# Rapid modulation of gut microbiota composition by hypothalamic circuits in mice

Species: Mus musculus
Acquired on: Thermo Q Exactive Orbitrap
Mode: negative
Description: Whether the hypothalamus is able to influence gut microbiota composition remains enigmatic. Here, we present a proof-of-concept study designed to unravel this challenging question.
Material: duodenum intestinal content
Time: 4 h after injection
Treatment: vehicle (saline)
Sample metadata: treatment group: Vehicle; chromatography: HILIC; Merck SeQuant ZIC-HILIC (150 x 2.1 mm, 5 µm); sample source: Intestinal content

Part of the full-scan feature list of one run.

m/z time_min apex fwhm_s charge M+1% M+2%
302.0453 5.09 1.3e5 13 - - -
110.0260 5.09 1.1e5 26 - - -
200.0569 5.09 9.7e4 20 - - -
539.1814 5.09 9.6e4 20 - - -
140.0365 5.09 9.2e4 23 - - -
390.0983 5.09 7.4e4 13 - - -
159.0674 5.09 4.9e4 69 - - -
780.3848 5.09 4.1e4 29 - - -
257.0527 5.14 2.6e5 13 - - -
197.0322 5.14 2.5e5 16 - - -
664.3029 5.14 2.1e5 20 1 42 -
187.0037 5.14 2.0e5 20 - - -
265.0191 5.14 1.3e5 13 - - -
650.3238 5.14 1.3e5 13 - - -
269.0662 5.14 1.2e5 16 - - -
108.0213 5.14 9.8e4 13 - - -
278.9693 5.14 9.7e4 13 - - -
362.1027 5.14 9.1e4 16 - - -
241.0582 5.14 7.9e4 13 - - -
126.0321 5.14 7.5e4 36 - - -
162.0319 5.14 4.5e4 52 - - -
135.0212 5.14 3.9e4 62 - - -
132.9930 5.20 8.2e5 82 - - -
151.0339 5.20 4.2e5 16 1 13 69
158.0468 5.20 3.0e5 23 - - -
714.5102 5.20 2.3e5 29 1 53 24
461.2674 5.20 9.4e4 23 - - -
151.0764 5.20 8.1e4 13 - - -
189.0006 5.20 6.5e4 13 - - -
114.9910 5.20 5.6e4 143 - - -
239.0595 5.20 5.0e4 36 - - -
187.0985 5.20 3.7e4 134 - - -
178.0269 5.20 3.0e4 69 - - -
269.0452 5.25 3.1e5 16 - - -
135.0325 5.25 1.9e5 52 - - -
91.0275 5.25 1.6e5 108 - - -
437.2675 5.25 1.6e5 20 - - -
188.0936 5.25 8.8e4 16 - - -
183.0558 5.25 6.2e4 85 - - -
473.1087 5.25 6.0e4 16 - - -
106.0058 5.25 5.6e4 143 - - -
109.0419 5.25 4.6e4 56 - - -
111.0101 5.30 2.4e5 49 - - -
236.0528 5.30 1.2e5 13 - - -
229.0098 5.30 8.7e4 36 - - -
155.0474 5.30 7.5e4 29 - - -
206.0501 5.30 6.4e4 33 - - -
163.0623 5.36 5.9e5 16 - - -
182.9733 5.36 4.9e4 20 - - -
173.0019 5.36 4.8e4 13 - - -
115.0413 5.36 3.6e4 33 - - -
132.8691 5.41 6.4e5 33 - - -
134.8663 5.41 3.2e5 33 - - -
461.1088 5.41 1.9e5 13 - - -
85.0299 5.41 1.8e5 65 - - -
251.0785 5.41 9.5e4 13 - - -
172.0275 5.41 6.0e4 65 - - -
182.9219 5.41 5.7e4 49 - - -
180.9915 5.41 3.9e4 13 - - -
138.8613 5.41 2.9e4 23 - - -
133.9965 5.41 2.7e4 16 - - -
145.0153 5.47 6.8e5 13 - - -
230.9974 5.47 6.0e5 49 1 11 -
136.8643 5.47 2.0e5 29 - - -
706.3131 5.47 1.4e5 52 1 47 -
191.0105 5.47 7.0e4 127 - - -
228.9002 5.47 3.6e4 23 - - -
91.9904 5.52 1.4e5 29 - - -
185.0573 5.52 1.2e5 19 - - -
79.9540 5.52 3.4e4 85 - - -
194.9896 5.52 2.9e4 26 - - -
155.8753 5.52 2.6e4 29 - - -
182.9828 5.58 3.1e5 20 - - -
204.0518 5.58 7.9e4 13 - - -
688.3029 5.58 5.4e4 13 - - -
217.0833 5.63 1.5e5 13 - - -
245.0777 5.63 1.3e5 16 - - -
180.0344 5.63 4.9e4 32 - - -
480.2758 5.63 3.8e4 29 - - -
71.7951 5.63 2.9e4 29 - - -
400.2787 5.63 2.4e4 36 - - -
347.0987 5.68 9.5e4 13 - - -
246.9919 5.68 5.6e4 49 - - -
168.9821 5.74 6.0e5 20 - - -
473.1455 5.79 2.4e5 13 - - -
498.2495 5.79 3.7e4 13 - - -
514.2527 5.85 7.3e5 23 - - -
515.3274 5.85 3.8e5 23 - - -
514.2333 5.85 3.5e5 23 1 27 -
271.1274 5.85 9.6e4 36 - - -
165.0568 5.85 3.2e4 36 - - -
128.5744 5.90 6.5e5 26 - - -
128.8251 5.90 1.7e5 26 - - -
91.9910 5.90 1.5e5 26 - - -
556.3325 5.95 1.8e5 20 - - -
68.9957 6.01 4.4e5 20 - - -
357.0797 6.01 2.3e5 10 - - -
246.9920 6.01 1.8e5 10 - - -
128.0705 6.07 4.3e5 13 - - -
286.0026 6.07 4.2e5 13 - - -
232.9764 6.12 3.2e5 13 - - -
226.9968 6.17 8.6e5 13 - - -
175.0257 6.17 7.5e5 10 - - -
68.9958 6.17 6.2e5 29 - - -
254.0143 6.17 4.2e5 20 - - -
147.0310 6.17 3.1e5 16 - - -
528.2628 6.17 3.0e5 13 1 34 -
173.0576 6.17 1.8e5 13 - - -
253.0752 6.17 1.7e5 10 - - -
210.9839 6.17 1.4e5 46 - - -
124.9562 6.17 1.2e5 36 - - -
144.9929 6.17 9.8e4 23 - - -
83.0254 6.17 9.1e4 16 - - -
229.0096 6.17 7.1e4 20 - - -
169.0516 6.17 5.8e4 33 - - -
114.9910 6.17 4.8e4 29 - - -
73.9707 6.17 4.2e4 29 - - -
182.9231 6.17 4.0e4 49 - - -
375.2756 6.17 3.4e4 42 - - -
199.0385 6.23 8.7e5 10 - - -
132.8690 6.23 6.4e5 13 - - -
762.3883 6.23 5.2e5 10 - - -
135.9721 6.23 4.3e5 19 - - -
134.8662 6.23 3.4e5 16 - - -
555.2738 6.23 3.3e5 13 - - -
136.8643 6.23 1.5e5 16 - - -
229.0061 6.23 1.4e5 36 - - -
231.9318 6.23 1.3e5 29 - - -
178.9781 6.23 1.3e5 40 - - -
225.0078 6.23 9.8e4 26 - - -
209.0133 6.23 8.7e4 20 - - -
183.0051 6.23 8.3e4 30 - - -
493.2939 6.23 7.7e4 23 - - -
163.0623 6.23 7.1e4 23 - - -
690.3188 6.23 6.6e4 20 - - -
742.5394 6.23 6.5e4 19 - - -
177.0414 6.23 5.6e4 36 - - -
96.0099 6.23 5.0e4 16 - - -
131.0726 6.23 4.1e4 36 - - -
145.0630 6.23 3.7e4 46 - - -
183.0570 6.23 3.7e4 20 - - -
138.0209 6.23 3.3e4 36 - - -
228.9017 6.23 3.0e4 20 - - -
706.3132 6.28 2.7e5 20 1 36 -
499.2924 6.28 1.0e5 36 - - -
183.0547 6.28 3.6e4 36 - - -
182.9981 6.34 2.0e5 63 - - -
91.0288 6.34 1.3e5 16 - - -
514.3693 6.34 6.5e4 20 - - -
740.5236 6.34 5.3e4 13 - - -
71.7951 6.34 3.4e4 33 - - -
121.0306 6.34 2.6e4 33 - - -
507.2727 6.39 4.4e5 20 1 30 -
90.9807 6.39 1.6e5 49 - - -
509.2881 6.39 1.5e5 23 - - -
723.3833 6.39 1.3e5 16 - - -
327.1118 6.39 8.7e4 13 - - -
515.3034 6.45 6.5e5 30 - - -
774.5472 6.45 3.4e5 13 1 45 -
539.1226 6.45 2.8e5 13 - - -
333.0284 6.45 1.8e5 10 - - -
216.0993 6.45 1.5e5 16 - - -
280.6218 6.45 9.3e4 16 - - -
168.0345 6.45 7.7e4 13 - - -
128.6998 6.45 3.8e4 20 - - -
191.9948 6.45 3.2e4 43 - - -
90.9855 6.45 2.8e4 23 - - -
746.5131 6.50 4.1e5 13 1 53 -
750.5474 6.50 2.5e5 17 1 46 -
228.0550 6.50 1.7e5 16 - - -
748.5303 6.50 1.6e5 17 1 36 -
511.3029 6.50 1.3e5 13 - - -
434.2393 6.50 3.6e4 13 - - -
722.5150 6.56 1.9e5 13 - - -
704.2992 6.56 9.4e4 13 - - -
762.5115 6.61 4.2e5 20 - - -
764.5261 6.61 3.7e5 20 - - -
790.5416 6.61 3.4e5 10 1 51 -
161.0103 6.61 1.3e5 23 - - -
776.5606 6.61 9.0e4 23 - - -
168.9821 6.61 3.7e4 17 - - -
280.2365 6.61 2.2e4 27 - - -
738.5092 6.67 8.0e5 17 1 46 -
91.0016 6.67 7.2e5 66 - - -
151.0272 6.67 3.5e5 14 - - -
885.5510 6.67 1.8e5 23 1 58 -
140.9874 6.67 5.9e4 46 - - -
752.5612 6.67 5.6e4 17 - - -
740.5239 6.72 5.9e5 13 - - -
179.0571 6.78 8.3e4 13 - - -
128.0365 6.84 9.5e5 62 - - -
139.0082 6.84 2.3e5 13 - - -
80.9655 6.84 1.8e5 17 - - -
857.5209 6.84 1.5e5 23 1 61 -
132.8690 6.84 1.5e5 10 - - -
91.0290 6.89 8.8e4 36 - - -
861.5514 6.94 9.4e5 13 1 50 -
514.5948 6.94 2.9e5 26 1 32 -
91.9905 6.94 2.2e5 30 - - -
513.9623 6.94 1.6e5 20 - - -
271.1273 7.00 1.5e5 26 - - -
514.3918 7.00 1.4e5 16 - - -
498.2498 7.00 9.5e4 26 - - -
514.1417 7.00 7.8e4 23 - - -
128.8251 7.05 6.3e5 19 - - -
496.2710 7.05 2.5e5 16 - - -
79.9554 7.05 1.2e5 23 - - -
79.9566 7.05 1.0e5 13 - - -
287.6114 7.11 4.2e5 10 - - -
313.0235 7.16 5.4e5 16 - - -
409.2359 7.16 2.5e5 26 1 31 -
191.0205 7.21 8.8e5 42 - - -
305.0125 7.21 8.6e5 36 - - -
134.8664 7.21 6.8e5 10 - - -
112.9891 7.21 6.5e5 52 - - -
132.9931 7.21 6.4e5 62 - - -
297.0462 7.21 6.2e5 16 - - -
325.0413 7.21 6.2e5 13 - - -
320.9600 7.21 4.3e5 45 - - -
433.2362 7.21 2.1e5 36 - - -
83.0142 7.21 1.7e5 45 - - -
337.0410 7.21 1.7e5 19 - - -
743.5437 7.21 1.3e5 16 - - -
365.0365 7.21 1.1e5 10 - - -
437.2673 7.21 1.0e5 52 - - -
766.5426 7.21 9.6e4 32 - - -
383.0470 7.21 8.6e4 29 - - -
354.9211 7.21 6.8e4 32 - - -
180.0603 7.21 5.6e4 16 - - -
358.0449 7.27 7.9e5 10 - - -
86.0001 7.27 7.7e5 65 - - -
318.9630 7.27 6.2e5 36 - - -
135.9722 7.27 4.5e5 52 - - -
85.0299 7.27 4.2e5 42 - - -
147.0310 7.27 3.1e5 36 - - -
177.0413 7.27 2.8e5 13 - - -
221.0307 7.27 2.2e5 10 - - -
130.9312 7.27 1.4e5 55 - - -
168.0676 7.27 1.2e5 23 - - -
100.0049 7.27 9.5e4 13 - - -
127.0162 7.27 8.9e4 55 - - -
72.9932 7.27 7.6e4 62 - - -
163.0624 7.27 7.0e4 52 - - -
117.0570 7.27 6.7e4 55 - - -
90.9925 7.27 5.9e4 29 - - -
73.9707 7.27 5.6e4 52 - - -
90.9864 7.27 4.7e4 19 - - -
115.0413 7.27 4.6e4 19 - - -
199.9974 7.32 8.7e5 13 2 17 -
277.1555 7.32 4.8e5 13 - - -
187.0386 7.32 4.6e5 13 - - -
399.2753 7.32 4.5e5 19 1 24 -
135.0325 7.32 3.8e5 29 - - -
592.3635 7.32 2.9e5 26 2 72 -
73.0296 7.32 2.7e5 55 - - -
168.0148 7.32 2.6e5 13 - - -
182.9825 7.32 2.5e5 13 - - -
810.5309 7.32 2.3e5 13 1 57 -
130.0522 7.32 2.1e5 39 - - -
425.2768 7.32 1.9e5 13 - - -
145.0518 7.32 1.5e5 42 - - -
78.9165 7.32 1.4e5 10 - - -
80.9142 7.32 1.3e5 10 - - -
418.0272 7.32 1.1e5 13 - - -
178.0519 7.32 7.0e4 59 - - -
200.9954 7.32 6.7e4 13 - - -
232.9855 7.38 8.9e5 10 - - -
124.9256 7.38 8.7e5 16 - - -
230.9875 7.38 8.4e5 13 - - -
135.0315 7.38 6.8e5 19 - - -
252.9354 7.38 5.1e5 16 - - -
254.9333 7.38 5.0e5 16 - - -
260.9799 7.38 5.0e5 16 - - -
328.2242 7.38 2.4e5 13 - - -
249.0074 7.38 2.1e5 19 - - -
182.9972 7.38 2.0e5 62 - - -
305.0468 7.38 1.9e5 16 - - -
172.0989 7.38 1.6e5 32 - - -
144.0678 7.38 8.6e4 52 - - -
118.9053 7.38 7.1e4 52 - - -
126.0209 7.38 6.5e4 32 - - -
192.0238 7.38 6.4e4 32 - - -
88.0045 7.38 4.6e4 49 - - -
162.8951 7.38 4.5e4 19 - - -
423.2753 7.38 4.4e4 29 - - -
118.0173 7.38 4.2e4 36 - - -
222.7653 7.43 9.1e5 16 - - -
126.9236 7.43 8.7e5 16 - - -
348.0872 7.43 7.0e5 26 1 14 -
224.7633 7.43 5.4e5 16 - - -
258.9821 7.43 5.0e5 16 - - -
146.0293 7.43 4.3e5 65 - - -
220.7673 7.43 4.2e5 13 - - -
167.0029 7.43 3.3e5 10 - - -
160.0447 7.43 1.7e5 32 - - -
251.0771 7.43 1.3e5 26 - - -
255.2328 7.43 1.2e5 45 - - -
758.5008 7.43 1.2e5 13 - - -
159.0673 7.43 8.9e4 52 - - -
327.2542 7.43 8.4e4 42 - - -
121.0056 7.43 7.9e4 55 - - -
301.2383 7.43 7.6e4 32 - - -
96.9611 7.43 5.8e4 19 - - -
452.3017 7.43 5.7e4 29 - - -
196.0553 7.43 4.8e4 26 - - -
488.1011 7.48 8.6e5 13 1 15 -
261.0071 7.48 7.1e5 13 - - -
68.9958 7.48 7.0e5 23 - - -
266.0879 7.48 6.9e5 13 - - -
178.8162 7.48 6.9e5 19 - - -
279.2328 7.48 6.6e5 55 - - -
319.0706 7.48 5.4e5 13 - - -
176.8182 7.48 4.5e5 19 - - -
152.9874 7.48 4.2e5 19 - - -
182.9828 7.48 2.9e5 46 - - -
300.0089 7.48 2.9e5 13 - - -
302.0067 7.48 2.8e5 13 - - -
180.8138 7.48 2.8e5 19 - - -
236.9715 7.48 2.4e5 13 - - -
83.0255 7.48 2.1e5 39 - - -
178.9781 7.48 1.5e5 59 - - -
124.9562 7.48 1.5e5 58 - - -
144.9929 7.48 1.4e5 59 - - -
162.9835 7.48 1.1e5 55 - - -
193.0362 7.48 9.5e4 52 - - -
116.9084 7.48 7.7e4 49 - - -
94.0054 7.48 5.9e4 32 - - -
277.2172 7.48 5.9e4 26 - - -
293.1757 7.48 5.8e4 26 - - -
191.9947 7.48 4.5e4 29 - - -
194.0829 7.48 4.0e4 19 - - -
183.0556 7.48 3.8e4 29 - - -
189.0416 7.48 3.4e4 23 - - -
197.0132 7.54 9.3e5 39 - - -
674.3247 7.54 9.2e5 10 1 43 -
128.9343 7.54 8.3e5 59 - - -
291.0752 7.54 5.7e5 10 - - -
283.0782 7.54 2.8e5 16 - - -
207.9947 7.54 1.9e5 16 - - -
340.2243 7.54 1.8e5 16 - - -
154.9997 7.54 1.5e5 52 - - -
256.0594 7.54 1.3e5 13 - - -
91.0100 7.54 1.2e5 23 - - -
338.9726 7.54 1.1e5 19 - - -
193.0724 7.54 1.0e5 42 - - -
182.8113 7.54 6.8e4 19 - - -
136.0527 7.54 6.3e4 29 - - -
173.0828 7.54 5.9e4 26 - - -
150.0501 7.54 4.0e4 23 - - -
227.1406 7.59 8.3e5 13 - - -
213.0079 7.59 6.2e5 13 - - -
189.0358 7.59 6.1e5 16 - - -
316.1670 7.59 2.7e5 10 - - -
66.0097 7.59 2.6e5 65 - - -
103.0048 7.59 1.9e5 39 - - -
413.2771 7.59 1.6e5 23 - - -
138.0209 7.59 8.9e4 52 - - -
84.0096 7.59 7.4e4 36 - - -
232.9320 7.59 7.3e4 26 - - -
137.0368 7.59 6.7e4 59 - - -
187.9426 7.59 6.7e4 26 - - -
319.9667 7.59 4.5e4 13 - - -
261.1276 7.65 6.3e5 10 - - -
71.0139 7.65 4.5e5 36 - - -
82.9723 7.65 3.6e5 36 - - -
182.9809 7.65 1.8e5 59 - - -
184.9936 7.65 1.6e5 68 - - -
158.0833 7.65 1.5e5 62 - - -
133.0518 7.65 1.3e5 59 - - -
84.9912 7.65 1.0e5 62 - - -
165.0567 7.65 9.6e4 36 - - -
126.9062 7.65 7.1e4 49 - - -
84.9436 7.65 6.2e4 26 - - -
134.8663 7.70 8.7e5 36 - - -
204.1247 7.70 8.1e5 16 - - -
461.2490 7.70 3.8e5 19 - - -
498.2891 7.70 3.8e5 42 - - -
136.8644 7.70 3.5e5 33 - - -
303.2328 7.70 2.4e5 65 - - -
210.9838 7.70 2.4e5 55 - - -
281.2483 7.70 1.9e5 52 - - -
192.0345 7.70 1.7e5 33 - - -
96.0099 7.70 1.1e5 59 - - -
138.8613 7.70 7.1e4 26 - - -
268.0492 7.70 7.0e4 45 - - -
126.0321 7.70 5.7e4 36 - - -
367.0522 7.75 8.1e5 13 - - -
208.9863 7.75 4.2e5 52 - - -
210.9921 7.75 2.4e5 16 - - -
325.2385 7.75 2.2e5 59 - - -
328.0344 7.75 1.1e5 16 - - -
202.1092 7.75 1.1e5 39 - - -
134.0008 7.75 1.0e5 59 - - -
282.0546 7.75 8.9e4 49 - - -
121.0308 7.75 8.5e4 52 - - -
153.0317 7.75 5.9e4 39 - - -
125.0369 7.75 5.1e4 65 - - -
90.9901 7.75 5.1e4 33 - - -
599.3203 7.81 8.7e5 10 1 23 -
87.0094 7.81 8.5e5 19 - - -
